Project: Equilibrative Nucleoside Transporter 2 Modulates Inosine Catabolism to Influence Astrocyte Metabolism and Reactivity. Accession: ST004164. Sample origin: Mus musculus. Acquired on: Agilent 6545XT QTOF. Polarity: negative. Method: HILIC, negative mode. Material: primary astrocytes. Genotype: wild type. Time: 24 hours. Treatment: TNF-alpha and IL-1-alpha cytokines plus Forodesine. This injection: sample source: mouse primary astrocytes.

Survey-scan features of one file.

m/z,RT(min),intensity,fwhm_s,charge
334.9,3.93,3.1e2,5,-
117.0,3.93,2.9e2,4,-
101.1,3.97,3.1e2,5,-
128.0,4.02,3.1e2,3,-
197.0,4.13,3.0e2,2,-
161.0,4.14,3.4e2,4,-
154.9,4.16,3.0e2,10,-
173.0,4.18,2.9e2,14,-
320.1,4.33,3.5e2,2,-
97.0,4.34,3.0e2,3,-
217.0,4.36,2.7e2,4,-
220.9,4.41,3.0e2,7,-
110.1,4.69,3.2e2,4,-
79.0,4.72,2.7e2,5,-
78.0,4.92,2.7e2,6,-
62.0,4.96,3.2e2,3,-
99.0,5.07,2.5e2,7,-
87.0,5.17,2.6e2,5,-
66.0,5.18,3.6e2,16,-
78.0,5.26,3.6e2,24,-
136.9,5.32,3.6e2,5,-
259.0,5.46,3.5e2,5,-
155.0,5.62,3.5e2,3,-
66.0,5.66,3.2e2,9,-
101.0,5.72,3.3e2,3,-
123.0,5.73,2.8e2,3,-
78.0,5.83,2.7e2,4,-
234.0,5.83,2.6e2,4,-
66.0,5.84,3.1e2,9,-
176.9,5.85,3.6e2,6,-
252.9,5.86,2.7e2,4,-
641.9,5.91,3.1e2,2,-
625.9,5.91,2.7e2,2,-
78.0,6.10,3.4e2,8,-
197.0,6.11,3.2e2,6,-
136.9,6.11,3.1e2,3,-
403.0,6.16,3.4e2,2,-
234.9,6.16,2.9e2,2,-
535.6,6.40,3.4e2,3,-
164.0,6.47,3.4e2,7,-
73.0,6.47,2.6e2,4,-
417.1,6.48,2.8e2,6,-
195.9,6.54,3.2e2,11,-
99.9,6.55,3.2e2,30,-
175.0,6.59,2.8e2,4,-
159.1,6.71,3.4e2,4,-
195.9,6.71,2.6e2,5,-
417.1,6.87,3.0e2,12,-
175.0,6.93,3.5e2,23,-
199.0,7.02,2.6e2,8,-
435.1,7.13,2.9e2,5,-
179.0,7.15,2.5e2,3,-
195.9,7.18,3.5e2,14,-
417.1,7.24,3.5e2,26,-
156.9,7.40,3.5e2,7,-
164.0,7.41,2.8e2,3,-
195.9,7.43,3.4e2,12,-
179.0,7.44,3.0e2,9,-
164.0,7.54,3.2e2,4,-
199.0,7.57,2.5e2,6,-
157.0,7.59,3.5e2,2,-
179.0,7.63,3.3e2,20,-
195.9,7.71,3.5e2,11,-
99.9,7.76,3.1e2,5,-
189.0,7.79,2.7e2,2,-
265.1,7.86,2.8e2,10,-
189.0,7.87,3.0e2,4,-
156.9,7.88,3.5e2,20,-
252.0,7.94,3.0e2,3,-
179.0,7.97,3.0e2,6,-
195.9,8.01,3.0e2,8,-
292.9,8.02,2.7e2,3,-
179.0,8.10,3.4e2,13,-
195.9,8.15,3.5e2,7,-
295.0,8.22,3.3e2,26,-
120.0,8.24,3.3e2,5,-
436.1,8.25,2.9e2,4,-
257.0,8.27,3.5e2,19,-
195.9,8.40,3.3e2,15,-
303.5,8.43,2.6e2,5,-
80.9,8.44,3.6e2,14,-
436.1,8.47,3.0e2,12,-
257.0,8.50,3.6e2,24,-
292.9,8.54,3.4e2,6,-
265.1,8.78,2.7e2,6,-
167.0,8.81,2.5e2,7,-
255.2,8.82,3.4e2,26,-
179.0,8.94,3.2e2,15,-
120.0,8.94,2.6e2,3,-
344.0,8.99,2.8e2,8,-
478.1,9.08,3.1e2,6,-
97.0,9.14,3.4e2,24,-
120.0,9.17,2.9e2,6,-
295.0,9.19,3.3e2,2,-
179.0,9.28,3.2e2,21,-
120.0,9.29,3.3e2,7,-
167.0,9.36,2.8e2,11,-
195.9,9.41,3.3e2,8,-
303.5,9.43,3.0e2,9,-
120.0,9.44,3.5e2,4,-
484.1,9.46,3.1e2,3,-
233.0,9.49,2.8e2,5,-
469.1,9.49,2.8e2,3,-
97.0,9.62,3.5e2,13,-
260.1,9.65,3.2e2,3,-
416.1,9.66,2.8e2,3,-
80.9,9.68,2.3e2,4,-
347.1,9.68,3.0e2,9,-
195.9,9.69,2.4e2,3,-
416.1,9.72,2.7e2,5,-
179.0,9.73,3.0e2,16,-
478.1,9.73,3.2e2,9,-
469.1,9.74,3.1e2,5,-
97.0,9.84,3.6e2,4,-
83.0,9.85,2.9e2,3,-
347.1,9.89,3.3e2,8,-
260.1,9.98,3.3e2,5,-
97.0,9.99,3.0e2,5,-
167.0,9.99,3.0e2,8,-
208.0,10.04,3.6e2,49,-
416.1,10.06,3.1e2,6,-
179.0,10.14,3.4e2,5,-
97.0,10.15,3.4e2,4,-
396.9,10.15,2.8e2,9,-
469.1,10.17,2.9e2,3,-
508.1,10.18,2.8e2,6,-
167.0,10.22,3.6e2,8,-
489.7,10.25,3.3e2,3,-
508.1,10.30,2.8e2,3,-
301.0,10.31,3.2e2,5,-
260.1,10.33,3.0e2,6,-
85.0,10.35,3.0e2,4,-
489.4,10.39,3.0e2,8,-
167.0,10.40,3.1e2,9,-
97.0,10.42,2.8e2,7,-
260.1,10.44,3.3e2,7,-
233.0,10.46,2.9e2,3,-
416.1,10.48,2.9e2,4,-
111.0,10.48,3.0e2,5,-
85.0,10.49,3.5e2,6,-
477.4,10.51,3.1e2,2,-
83.0,10.52,3.4e2,2,-
167.0,10.53,3.1e2,7,-
469.1,10.54,3.6e2,27,-
347.1,10.54,3.4e2,27,-
489.4,10.58,3.4e2,5,-
416.1,10.58,2.9e2,8,-
111.0,10.62,3.5e2,13,-
80.9,10.63,2.5e2,5,-
179.0,10.65,3.6e2,26,-
301.0,10.72,3.4e2,7,-
97.0,10.72,2.9e2,5,-
517.1,10.73,3.1e2,8,-
508.1,10.76,3.3e2,25,-
373.1,10.77,3.5e2,4,-
85.0,10.77,2.8e2,6,-
489.4,10.78,3.4e2,23,-
233.0,10.78,3.2e2,8,-
83.0,10.79,3.0e2,3,-
416.1,10.79,3.0e2,7,-
247.1,10.79,2.9e2,4,-
489.1,10.82,2.9e2,4,-
517.1,10.84,3.3e2,2,-
468.7,10.85,3.5e2,10,-
426.6,10.86,3.3e2,4,-
260.1,10.87,3.1e2,7,-
489.7,10.88,3.1e2,7,-
617.1,10.88,2.8e2,5,-
463.4,10.90,2.7e2,4,-
80.9,10.95,2.9e2,4,-
434.1,10.97,3.0e2,3,-
517.1,11.02,3.6e2,14,-
260.1,11.07,3.2e2,4,-
179.0,11.08,3.0e2,18,-
281.1,11.11,3.4e2,6,-
478.4,11.12,2.7e2,4,-
85.0,11.13,3.0e2,2,-
617.1,11.17,2.6e2,6,-
489.7,11.18,3.3e2,5,-
469.4,11.19,3.0e2,6,-
467.0,11.19,2.7e2,7,-
247.1,11.22,3.4e2,5,-
111.0,11.22,2.8e2,8,-
97.0,11.31,3.1e2,12,-
404.1,11.31,3.0e2,4,-
247.1,11.32,3.5e2,22,-
281.5,11.32,3.2e2,3,-
484.4,11.38,3.3e2,21,-
634.1,11.40,2.9e2,9,-
360.9,11.45,3.2e2,10,-
425.6,11.46,3.4e2,4,-
156.9,11.48,3.3e2,5,-
312.1,11.48,2.7e2,3,-
335.9,11.49,3.5e2,17,-
272.1,11.49,2.8e2,5,-
456.0,11.50,3.6e2,4,-
360.9,11.52,2.8e2,5,-
404.1,11.53,3.4e2,24,-
373.1,11.53,3.4e2,31,-
526.1,11.54,2.7e2,7,-
